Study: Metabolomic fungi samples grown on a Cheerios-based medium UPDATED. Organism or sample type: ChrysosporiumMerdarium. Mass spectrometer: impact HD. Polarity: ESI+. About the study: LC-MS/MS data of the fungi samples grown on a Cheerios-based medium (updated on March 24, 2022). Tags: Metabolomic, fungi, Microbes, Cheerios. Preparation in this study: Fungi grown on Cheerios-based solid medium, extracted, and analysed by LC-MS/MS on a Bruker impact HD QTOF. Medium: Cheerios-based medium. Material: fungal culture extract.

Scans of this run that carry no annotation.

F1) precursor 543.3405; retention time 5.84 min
123.0409:0.02
123.0795:0.01
137.0582:0.02
138.0628:0.01
149.0741:0.02
151.0734:0.02
179.0697:0.01
181.0842:0.02
195.1015:0.01
197.0789:0.02
209.0792:0.03
223.0933:0.01
232.1332:0.03
237.1120:0.02
267.1211:0.02
268.1275:0.01
283.1190:0.01
295.1120:0.01
295.1503:0.01
351.1804:0.02
407.2420:1.00
408.2447:0.23
409.2498:0.02
487.2814:0.06
488.2912:0.01
543.3412:0.71

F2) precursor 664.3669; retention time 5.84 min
113.0614:0.06
123.0429:0.12
137.0968:0.07
153.0533:0.12
163.0759:0.07
163.1135:0.06
179.0704:0.08
181.0825:0.08
191.0690:0.09
193.0859:0.11
209.0740:0.06
211.0939:0.09
221.1155:0.07
223.0960:0.06
228.1600:0.07
237.1092:0.08
253.1107:0.07
253.1478:0.06
255.1257:0.13
267.1242:0.10
279.1253:0.08
279.1599:0.06
293.1329:0.08
295.1513:0.08
307.1519:0.06
309.1696:0.07
323.1424:0.08
328.2135:0.06
329.1563:0.08
337.1623:0.06
341.1587:0.10
546.3072:0.07
547.4028:0.06
608.3026:0.07
661.4295:0.07
664.3683:1.00

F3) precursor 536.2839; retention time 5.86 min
123.0421:0.06
123.0805:0.03
151.0746:0.09
169.0806:0.02
191.1154:0.02
192.1019:0.02
193.0882:0.02
219.1126:0.04
223.0971:0.02
237.1095:0.02
245.1662:0.02
251.1296:0.02
265.1188:0.06
265.1919:0.06
266.1252:0.02
290.1395:0.03
293.1370:0.09
293.1845:0.07
295.1180:0.02
307.1522:0.49
308.1580:0.09
309.1660:0.05
313.1113:0.02
317.1526:0.04
321.1817:1.00
322.1844:0.10
337.1638:0.02
339.1883:0.05
351.1811:0.02
367.2604:0.07
395.2539:0.41
396.2587:0.06
469.3253:0.10
470.3272:0.02
476.2987:0.02
533.3990:0.02

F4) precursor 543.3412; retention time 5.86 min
109.0656:0.02
123.0419:0.02
137.0582:0.03
151.0741:0.02
153.0558:0.03
181.0828:0.04
197.0836:0.04
209.0807:0.03
223.0969:0.02
237.1203:0.02
265.1169:0.03
266.1930:0.02
267.1188:0.02
271.1162:0.02
279.1579:0.02
294.1941:0.02
295.1132:0.02
321.1827:0.15
322.1841:0.24
323.1861:0.06
339.1905:0.03
340.1996:0.02
395.2552:0.05
396.2593:0.17
397.2581:0.04
407.2424:0.54
408.2450:0.17
409.2336:0.02
470.3297:0.03
476.3070:0.02
487.2801:0.07
488.2861:0.02
540.3723:0.02
541.2626:0.02
541.3380:0.03
543.3412:1.00

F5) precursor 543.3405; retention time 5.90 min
113.0611:0.03
123.0417:0.11
123.0781:0.03
123.1152:0.05
137.0583:0.05
137.0985:0.03
138.0657:0.02
151.0728:0.03
177.0889:0.03
179.1045:0.04
181.0811:0.03
183.0618:0.03
193.0849:0.03
195.0995:0.05
197.0770:0.02
209.0791:0.05
223.0926:0.04
235.1291:0.03
237.1129:0.04
239.0932:0.03
251.1235:0.03
253.1076:0.04
255.1207:0.04
267.1138:0.03
281.1357:0.05
283.1148:0.03
293.1375:0.03
297.1316:0.03
325.1610:0.04
341.1185:0.03
407.2416:1.00
408.2443:0.22
409.2510:0.04
532.3475:0.04
541.2951:0.02
543.3403:0.26

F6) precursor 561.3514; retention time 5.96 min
101.0647:0.05
123.0414:0.20
123.0811:0.09
123.1197:0.05
131.0736:0.05
137.0553:0.07
137.0943:0.05
139.0746:0.08
139.1174:0.09
153.0526:0.06
172.0775:0.06
181.0853:0.10
193.0833:0.09
195.0998:0.09
197.0797:0.05
209.0834:0.08
211.0902:0.07
211.1273:0.05
223.0985:0.06
236.1315:0.05
237.1092:0.07
249.1077:0.06
251.1189:0.07
255.1202:0.18
261.1491:0.05
281.1270:0.09
309.1368:0.05
333.2731:0.08
389.2414:0.09
390.2408:0.08
409.2495:0.07
505.2823:0.10
558.3629:0.06
559.3215:0.09
559.4058:0.13
561.3502:1.00

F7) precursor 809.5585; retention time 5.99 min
97.0661:0.03
121.0621:0.02
123.0420:0.06
123.0801:0.05
137.0598:0.03
138.0639:0.03
179.0665:0.02
179.1007:0.02
181.0495:0.02
183.0619:0.02
197.0789:0.04
209.0784:0.06
223.0960:0.02
238.1135:0.02
267.1215:0.03
269.1381:0.03
311.1460:0.02
321.1343:0.02
325.1647:0.02
329.1605:0.03
341.1569:0.11
341.2652:0.02
342.1629:0.04
343.1733:0.06
345.1516:0.04
345.1893:0.03
353.1652:0.02
369.1893:0.03
397.1855:0.03
419.1951:0.02
488.2990:0.32
489.3045:0.09
490.3130:0.34
491.3139:0.10
507.2318:0.02
809.5579:1.00

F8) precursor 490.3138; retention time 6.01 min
99.0472:0.01
105.0700:0.01
121.0989:0.01
123.0426:0.01
123.0811:0.01
137.0565:0.01
169.0943:0.01
178.0973:0.01
179.0672:0.01
181.0877:0.01
197.0759:0.01
209.0791:0.01
211.0967:0.01
223.0919:0.01
225.0893:0.01
241.0864:0.01
249.1099:0.01
277.1370:0.01
283.1169:0.01
289.1093:0.01
291.1558:0.01
305.1740:0.02
306.1788:0.01
431.3529:0.02
432.2368:0.03
433.2366:0.02
434.2523:0.08
435.1986:0.01
435.2536:0.02
461.2831:0.01
473.3656:0.01
487.3623:0.05
488.2983:0.21
488.3641:0.04
488.4288:0.01
490.3142:1.00

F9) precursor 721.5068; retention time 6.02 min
123.0415:0.05
123.0829:0.01
137.0579:0.02
138.0645:0.02
153.0533:0.01
163.0757:0.02
179.0683:0.02
181.0852:0.02
195.0983:0.02
197.0792:0.03
209.0793:0.02
211.0944:0.01
237.1091:0.02
239.0899:0.02
251.0941:0.02
251.1250:0.02
253.1068:0.02
255.1198:0.03
293.1409:0.01
295.1163:0.02
295.1526:0.02
311.1433:0.02
329.1594:0.02
363.2131:0.01
379.1653:0.01
385.1809:0.02
391.2870:0.01
403.1922:0.01
405.1854:0.01
407.2445:0.01
490.3129:0.02
664.3596:0.02
665.3556:0.02
718.4142:0.04
719.4160:0.06
721.5068:1.00

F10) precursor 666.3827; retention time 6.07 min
123.0415:0.06
137.0562:0.02
138.0671:0.05
151.0741:0.10
152.0804:0.06
154.0602:0.03
165.0905:0.02
166.0972:0.02
168.0785:0.02
180.1132:0.02
181.0859:0.02
209.0782:0.02
237.1100:0.02
266.1490:0.15
279.1553:0.02
280.1644:0.08
293.1736:0.02
295.1531:0.23
296.1576:0.05
309.1682:0.11
310.1728:0.02
329.1600:0.02
337.2004:0.02
353.1631:0.02
369.3007:0.03
407.2416:1.00
408.2450:0.22
409.2485:0.02
410.2308:0.02
423.2366:0.09
424.2422:0.02
437.2529:0.03
438.2549:0.02
567.3161:0.07
568.3171:0.03
666.3773:0.02

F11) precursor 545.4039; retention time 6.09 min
109.1023:0.03
115.0752:0.03
121.0647:0.03
123.0430:0.03
123.0815:0.05
123.1171:0.07
124.0484:0.05
125.0605:0.03
137.0582:0.06
139.0759:0.05
159.0790:0.04
163.0761:0.03
179.0658:0.03
181.0858:0.05
183.0687:0.03
195.1005:0.03
197.0831:0.04
199.0939:0.04
207.1036:0.06
209.0777:0.06
221.0773:0.03
223.0988:0.04
237.1122:0.03
255.1236:0.03
265.1405:0.04
267.1152:0.03
293.1421:0.03
295.1522:0.03
371.1888:0.05
470.3980:0.03
487.3778:0.05
543.2979:0.03
543.3401:0.05
543.3956:0.09
543.4886:0.05
545.4043:1.00

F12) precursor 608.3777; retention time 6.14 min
99.0439:0.02
123.0405:0.03
123.0807:0.04
137.0570:0.03
169.0859:0.02
179.0694:0.03
179.1076:0.02
181.0854:0.05
193.0822:0.02
197.0777:0.02
209.0782:0.03
211.0974:0.03
221.1152:0.02
223.0952:0.02
237.1082:0.05
255.1183:0.03
256.1256:0.02
267.1225:0.02
271.1141:0.02
293.1365:0.03
295.1130:0.03
295.1526:0.03
307.1543:0.05
323.1473:0.03
334.1309:0.02
335.1821:0.02
349.1595:0.02
362.1998:0.02
436.2679:0.05
437.2663:0.02
465.2587:0.02
552.3138:0.07
553.3226:0.04
605.4246:0.04
606.3754:0.02
608.3783:1.00

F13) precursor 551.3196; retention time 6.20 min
123.0417:0.02
123.0806:0.01
137.0578:0.01
163.0736:0.01
169.0835:0.01
181.0844:0.02
191.0684:0.01
193.0836:0.02
197.0790:0.02
209.0788:0.01
211.0912:0.01
219.0993:0.01
221.0790:0.01
221.1176:0.01
223.0943:0.02
235.1299:0.01
237.1092:0.02
249.1163:0.01
251.1273:0.01
253.1091:0.01
265.1028:0.01
267.1169:0.01
281.1352:0.02
291.1232:0.02
291.1580:0.01
293.1374:0.01
295.1191:0.02
307.1526:0.02
307.1882:0.01
309.1298:0.01
309.1665:0.01
393.1898:0.01
495.2575:0.13
496.2590:0.03
549.3393:0.05
551.3204:1.00

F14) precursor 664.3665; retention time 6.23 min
123.0419:0.09
137.0577:0.04
138.0651:0.05
151.0737:0.25
166.0969:0.09
169.0851:0.07
181.0862:0.04
193.0868:0.04
209.0785:0.05
223.0953:0.05
266.1498:0.21
267.1543:0.05
279.1562:0.13
280.1276:0.04
293.1368:0.67
294.1402:0.11
295.1507:0.04
307.1521:1.00
308.1542:0.14
309.1679:0.34
310.1708:0.08
338.1218:0.05
347.1965:0.14
375.1924:0.33
394.1869:0.07
407.2415:0.67
408.2453:0.19
421.2207:0.30
421.2641:0.05
422.2247:0.08
423.2332:0.18
449.2644:0.34
450.2703:0.11
523.3369:0.10
524.3269:0.07
565.2977:0.13

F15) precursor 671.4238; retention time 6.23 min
121.0632:0.01
123.0441:0.02
137.0546:0.01
138.0653:0.01
179.1058:0.01
181.0849:0.02
195.0994:0.02
197.0806:0.01
209.0776:0.02
223.0950:0.01
237.1104:0.03
239.0900:0.01
253.1093:0.02
253.1425:0.01
255.1198:0.01
279.1564:0.04
309.1310:0.01
329.1541:0.01
337.1616:0.01
339.1349:0.01
360.2142:0.18
361.2171:0.05
362.2242:0.01
375.1901:0.03
376.1962:0.03
407.2404:0.22
408.2444:0.05
409.2499:0.01
449.2633:0.02
450.2710:0.03
451.2667:0.01
535.3228:0.01
615.3604:0.05
616.3648:0.02
669.4032:0.02
671.4240:1.00

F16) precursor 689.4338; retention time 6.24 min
121.0640:0.01
123.0429:0.04
137.0590:0.03
177.0888:0.01
178.0961:0.01
181.0851:0.02
183.0652:0.01
193.0830:0.01
197.0788:0.03
209.0774:0.03
211.0950:0.02
223.0927:0.02
237.1108:0.02
253.1044:0.02
255.1204:0.03
267.1207:0.02
279.1227:0.01
295.1531:0.01
313.1629:0.01
325.1580:0.01
329.1617:0.03
343.1689:0.01
357.1539:0.02
369.1908:0.01
377.2792:0.01
381.1869:0.01
385.1833:0.02
415.1932:0.01
517.3235:0.03
578.3055:0.01
615.3573:0.01
633.3666:0.06
634.3734:0.03
686.4157:0.01
687.4023:0.03
689.4348:1.00

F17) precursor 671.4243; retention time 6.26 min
123.0429:0.02
137.0574:0.01
138.0658:0.01
151.0734:0.03
163.0714:0.01
166.0971:0.01
181.0849:0.01
195.1000:0.01
197.0810:0.01
209.0793:0.01
219.1223:0.01
223.0958:0.01
237.1112:0.01
253.1047:0.01
255.1212:0.01
266.1507:0.01
267.1229:0.01
279.1566:0.02
304.1537:0.01
347.2046:0.01
351.1776:0.01
360.2155:0.57
361.2191:0.12
362.2187:0.01
369.1899:0.01
407.2415:0.54
408.2451:0.14
409.2471:0.02
535.3229:0.01
541.2921:0.01
559.2979:0.01
615.3630:0.05
616.3692:0.02
669.4114:0.02
671.4246:1.00

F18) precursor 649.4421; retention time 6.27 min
123.0428:0.12
123.0831:0.06
181.0852:0.07
197.0799:0.06
235.1302:0.05
265.1047:0.06
270.1516:0.08
272.1665:0.06
289.1558:0.05
289.1974:0.06
297.1617:0.08
299.1759:0.22
300.1805:0.07
311.1467:0.05
315.1721:0.07
317.1463:0.19
317.1880:0.60
318.1877:0.13
329.1605:0.09
343.1684:0.15
345.1812:0.79
346.1840:0.22
361.1776:0.12
371.1599:0.09
371.2314:0.05
373.2454:0.06
389.1715:0.32
390.1769:0.09
401.2456:0.31
402.2452:0.09
445.2327:0.10
447.3179:0.07
547.3818:0.08
647.3732:0.10
647.4697:1.00
649.4410:0.12

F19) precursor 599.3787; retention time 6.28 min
169.0508:0.11
201.0918:0.09
219.1014:0.09
229.0874:0.13
230.1181:0.26
231.1032:0.12
232.1339:0.40
247.0970:0.25
248.1296:0.08
257.0820:0.30
260.1288:0.08
265.1077:0.07
275.0929:0.24
275.1650:0.07
276.1233:0.37
285.0785:0.13
293.1021:0.12
294.1348:0.19
303.0882:0.11
303.1602:0.20
304.1185:0.24
307.1537:0.09
321.1714:0.09
322.1297:0.46
323.1358:0.07
331.1553:1.00
332.1596:0.24
341.1407:0.07
349.1663:0.20
359.1490:0.10
378.1898:0.13
405.2259:0.08
546.3052:0.08
548.3192:0.25
596.3806:0.21
597.3834:0.12

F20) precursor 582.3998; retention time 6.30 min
136.0765:0.08
141.0552:0.06
169.0505:0.21
179.0354:0.06
190.1238:0.05
202.1235:0.16
203.1086:0.10
204.1046:0.05
204.1390:0.28
205.1417:0.04
220.1335:0.09
230.1181:0.83
231.1211:0.14
232.1340:1.00
233.1378:0.16
248.1290:0.25
249.1147:0.03
249.1283:0.03
258.1132:0.17
260.0937:0.03
260.1289:0.13
266.1407:0.06
276.1240:0.84
277.1269:0.12
278.1395:0.11
294.1347:0.31
295.1376:0.05
302.1035:0.08
304.1192:0.38
305.1217:0.08
322.1297:0.56
323.1326:0.10
332.1871:0.04
350.1978:0.03
378.1929:0.08
378.2645:0.03

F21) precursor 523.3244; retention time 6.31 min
123.0400:0.01
249.1118:0.01
347.1849:0.01
409.1835:0.01
465.2455:0.13
466.2494:0.04
467.2552:0.02
521.3091:1.00
523.3224:0.32

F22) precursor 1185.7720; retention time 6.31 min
181.0837:0.01
602.3656:0.41
603.3699:0.19
604.3816:1.00
605.3853:0.33
606.3864:0.07
607.3932:0.02
689.4304:0.04
690.4446:0.02

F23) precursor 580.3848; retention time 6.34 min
123.0426:0.10
136.0793:0.05
137.0583:0.07
169.0492:0.08
179.0349:0.04
200.1088:0.06
202.1223:0.10
206.0836:0.06
228.1038:0.08
230.1184:1.00
231.1217:0.19
232.1340:0.20
235.1301:0.04
237.1095:0.06
246.1145:0.07
248.1287:0.10
249.1142:0.06
256.0972:0.04
258.1091:0.04
267.1179:0.05
274.1076:0.24
275.1118:0.05
276.1228:0.49
277.1290:0.11
278.1406:0.04
293.1320:0.04
294.1340:0.05
295.1193:0.04
295.1532:0.08
302.1021:0.14
304.1172:0.07
320.1132:0.16
322.1305:0.07
323.1464:0.08
332.1858:0.07
376.1759:0.14

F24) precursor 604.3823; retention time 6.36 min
97.0659:0.02
123.0418:0.06
123.0794:0.02
137.0569:0.02
181.0841:0.04
195.0993:0.03
197.0774:0.03
209.0767:0.04
211.0960:0.02
223.1137:0.04
237.0928:0.05
251.1086:0.10
253.1387:0.03
255.1208:0.05
267.1233:0.02
271.1198:0.03
279.1036:0.04
279.1572:0.05
283.1139:0.02
307.0996:0.03
307.1534:0.02
325.1762:0.03
329.1604:0.05
337.1603:0.02
341.1563:0.04
353.1774:0.08
381.1709:0.03
474.2451:0.02
546.3044:0.05
547.3061:0.02
548.3224:0.11
549.3217:0.03
601.4484:0.03
601.4926:0.02
602.3658:0.43
604.3824:1.00

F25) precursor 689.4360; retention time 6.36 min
121.0631:0.06
123.0414:0.15
137.0582:0.10
172.0759:0.06
179.0705:0.06
179.1097:0.08
181.0864:0.07
193.0843:0.07
195.0984:0.11
197.0795:0.13
209.0793:0.09
211.0927:0.07
223.0961:0.06
237.1112:0.08
251.1056:0.11
253.1059:0.08
255.1202:0.28
279.1103:0.07
307.0944:0.11
309.1300:0.06
311.1461:0.05
325.1634:0.05
329.1572:0.17
341.1501:0.05
351.1612:0.07
353.1735:0.07
357.1546:0.07
362.1381:0.07
381.1673:0.07
385.1832:0.16
408.2454:0.07
633.3704:0.06
686.4462:0.16
687.4397:0.09
687.4764:0.08
689.4349:1.00

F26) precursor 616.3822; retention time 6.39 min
123.0436:0.01
336.1447:0.01
486.2468:0.01
488.2625:0.01
504.2581:0.01
560.3209:0.08
561.3256:0.03
562.3334:0.05
563.3405:0.01
616.3826:1.00

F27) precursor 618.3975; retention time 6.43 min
105.0339:0.03
123.0420:0.03
137.0580:0.02
137.0946:0.02
179.0690:0.01
181.0855:0.02
183.0623:0.01
193.0833:0.01
195.0981:0.02
235.1324:0.02
237.1111:0.02
251.1248:0.01
255.1221:0.02
267.1024:0.04
283.1179:0.02
295.0965:0.05
295.1526:0.01
311.1456:0.01
313.1634:0.02
329.1594:0.03
331.9572:0.01
357.1514:0.02
369.1709:0.05
393.9692:0.02
443.2410:0.02
475.9974:0.01
477.9928:0.02
486.2463:0.02
540.0070:0.03
558.0197:0.02
560.3187:0.09
561.3220:0.01
562.3335:0.09
563.3334:0.02
616.3836:0.89
618.3958:1.00

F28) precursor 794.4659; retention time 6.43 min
123.0425:0.06
137.0562:0.05
138.0649:0.04
151.0717:0.06
152.0812:0.04
181.0844:0.05
195.1028:0.03
197.0770:0.04
209.0801:0.04
223.0960:0.04
237.1084:0.04
255.1220:0.06
266.1506:0.25
267.1531:0.05
279.1562:0.18
280.1623:0.12
283.1166:0.04
295.1546:0.15
309.1681:0.04
357.1518:0.04
407.2405:1.00
408.2473:0.22
409.2528:0.04
410.2328:0.04
423.2349:0.30
424.2393:0.08
535.3245:0.19
536.3312:0.10
551.3209:0.15
552.3204:0.04
565.3365:0.08
695.3956:0.08
696.3919:0.04
760.4637:0.06
792.4861:0.09
794.4683:0.06

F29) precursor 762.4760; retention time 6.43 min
123.0428:0.19
137.0583:0.16
179.1032:0.07
181.0830:0.07
183.0635:0.08
184.0736:0.79
193.0820:0.09
195.1005:0.15
197.0787:0.20
209.0799:0.09
211.0961:0.08
237.1113:0.10
251.1267:0.15
253.1479:0.06
255.1227:0.19
267.1225:0.07
277.1437:0.07
283.1194:0.07
309.1354:0.06
311.1493:0.09
313.1625:0.11
323.1510:0.07
329.1603:0.12
369.1883:0.08
381.1870:0.07
385.1859:0.13
387.2010:0.20
403.1911:0.13
443.2319:0.08
457.2364:0.07
459.2245:0.07
535.3207:0.24
536.3349:0.08
706.4088:0.07
760.5887:0.09
762.4737:1.00

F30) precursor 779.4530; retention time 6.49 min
123.0402:0.14
137.0600:0.09
179.1024:0.06
181.0843:0.08
184.0730:0.32
195.1001:0.07
197.0800:0.15
207.0973:0.07
209.0772:0.08
211.0942:0.08
223.0938:0.09
235.1297:0.06
239.1251:0.06
251.0882:0.06
253.1071:0.08
253.1402:0.06
255.1211:0.12
266.1455:0.08
267.1185:0.06
269.1368:0.06
277.1392:0.07
279.1275:0.07
279.1566:0.06
281.1374:0.06
293.1350:0.07
295.1556:0.08
329.1560:0.09
381.1902:0.11
385.1848:0.08
387.1959:0.14
403.1931:0.07
776.4624:0.09
777.3782:0.06
777.4521:0.08
777.5165:0.07
779.4556:1.00

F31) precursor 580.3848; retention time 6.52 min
184.0981:0.03
200.1083:0.03
202.1227:0.05
228.1026:0.07
246.1128:0.05
260.1656:0.02
274.1083:0.05
274.1809:0.02
276.1965:0.04
288.1599:0.02
292.1189:0.02
302.1758:0.24
303.1800:0.05
304.1908:0.04
306.1707:0.03
308.1873:0.03
330.1713:0.14
331.1737:0.03
348.1810:0.15
349.1853:0.03
362.2339:0.16
363.2365:0.03
376.2491:0.09
377.2528:0.02
378.2648:0.02
404.2448:0.30
405.2464:0.07
422.2550:0.05
423.2552:0.02
478.3172:0.25
479.3211:0.07
480.3290:0.03
506.3120:0.04
524.3222:0.09
525.3251:0.03
580.3849:1.00

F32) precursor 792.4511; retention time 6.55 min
123.0415:0.09
137.0567:0.07
138.0655:0.04
151.0738:0.11
164.0810:0.04
181.0836:0.06
197.0795:0.09
209.0816:0.05
211.0956:0.06
223.0930:0.04
237.1133:0.05
255.1212:0.05
266.1518:0.28
279.1581:0.07
281.1355:0.04
293.1362:0.32
294.1372:0.06
307.1525:0.67
308.1548:0.06
309.1667:0.15
311.1504:0.06
325.1641:0.04
341.1576:0.04
407.2428:0.89
408.2431:0.27
409.2510:0.04
413.1797:0.05
415.1948:0.05
421.2200:1.00
422.2247:0.17
521.3062:0.11
549.3024:0.24
550.3118:0.04
565.3284:0.04
693.3801:0.11
694.3887:0.07

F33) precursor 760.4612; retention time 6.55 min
123.0412:0.14
137.0582:0.07
179.1046:0.05
181.0835:0.07
183.0647:0.05
184.0742:0.37
193.0852:0.04
195.0989:0.11
197.0776:0.06
209.0818:0.05
211.0953:0.04
223.0992:0.04
235.1308:0.05
237.1119:0.05
239.0951:0.04
253.1072:0.05
255.1226:0.06
265.1053:0.05
267.1187:0.04
279.1598:0.05
293.1384:0.04
295.1510:0.05
311.1495:0.06
325.1591:0.04
329.1566:0.07
341.1562:0.05
369.1884:0.05
383.2185:0.07
385.1847:0.06
387.2018:0.05
397.1844:0.04
399.1971:0.04
441.2100:0.05
658.3957:0.04
704.3962:0.07
760.4600:1.00

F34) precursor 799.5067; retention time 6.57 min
123.0422:0.01
137.0581:0.01
151.0727:0.01
184.0740:0.01
195.0985:0.01
197.0792:0.01
209.0783:0.01
219.1247:0.01
223.0938:0.01
237.1108:0.01
255.1222:0.01
266.1460:0.01
279.1577:0.15
280.1600:0.02
360.2164:0.03
361.2200:0.01
385.1858:0.01
401.2136:0.01
407.2404:0.08
408.2437:0.02
429.2010:0.01
430.2093:0.01
488.3016:0.04
489.2993:0.02
503.2794:0.01
504.2814:0.01
577.3495:0.01
578.3505:0.02
652.4218:0.01
663.4072:0.18
664.4113:0.07
665.4136:0.01
743.4432:0.03
744.4445:0.01
797.4902:0.04
799.5062:1.00

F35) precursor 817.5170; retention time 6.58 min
123.0426:0.04
137.0581:0.02
181.0825:0.01
195.0984:0.02
197.0782:0.01
209.0793:0.02
223.0896:0.01
235.1320:0.01
237.1073:0.01
251.1249:0.01
253.1052:0.01
255.1210:0.01
267.1222:0.01
269.1366:0.01
281.1384:0.01
283.1194:0.01
325.1641:0.01
329.1597:0.01
337.1594:0.01
343.1266:0.01
367.1725:0.01
381.1920:0.01
385.1775:0.01
396.2039:0.01
397.1846:0.01
441.2025:0.01
445.2061:0.01
455.2258:0.02
457.2309:0.01
515.2471:0.01
645.4054:0.01
761.4510:0.03
762.4648:0.01
814.4878:0.01
815.4857:0.03
817.5167:1.00

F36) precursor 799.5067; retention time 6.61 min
91.0395:0.02
123.0423:0.01
137.0585:0.01
151.0731:0.05
176.0697:0.01
181.0848:0.01
195.1002:0.01
211.0952:0.01
219.1235:0.03
255.1189:0.01
266.1495:0.02
279.1568:0.03
280.1644:0.01
347.2048:0.01
360.2159:0.02
407.2410:0.45
408.2445:0.10
409.2465:0.02
423.2007:0.01
429.2060:0.01
488.2986:0.41
489.3017:0.11
490.3016:0.02
577.3494:0.01
578.3491:0.01
663.4090:0.13
664.4111:0.05
665.4142:0.01
743.4460:0.01
799.5073:1.00

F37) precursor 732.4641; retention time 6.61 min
676.4030:0.04
677.4055:0.02
730.4496:0.09
732.4653:1.00

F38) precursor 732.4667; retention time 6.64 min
602.3297:0.01
620.3418:0.01
674.3885:0.01
676.4033:0.06
677.4066:0.02
678.4096:0.01
730.4507:0.11
732.4662:1.00

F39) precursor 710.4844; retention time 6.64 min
179.0337:0.10
256.1344:0.17
258.1489:0.10
260.1295:0.13
274.1450:0.09
276.1606:0.11
284.1294:0.80
285.1321:0.14
286.1445:0.44
287.1472:0.09
302.1401:0.72
303.1432:0.14
304.1544:0.17
312.1239:0.27
314.1393:0.21
320.1508:0.09
330.1350:1.00
331.1382:0.23
332.1496:0.19
346.1293:0.06
348.1456:0.65
349.1484:0.13
358.1291:0.26
358.2023:0.19
366.1567:0.10
374.1256:0.19
376.1403:0.91
377.1442:0.17
386.1973:0.46
387.2000:0.12
394.1512:0.30
404.2083:0.27
405.2106:0.06
450.2140:0.15
460.2701:0.08
506.2775:0.09

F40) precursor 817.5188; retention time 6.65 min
181.0848:0.01
645.4094:0.01
646.4060:0.01
732.4658:0.01
733.4715:0.01
761.4580:0.03
762.4593:0.01
817.5191:1.00
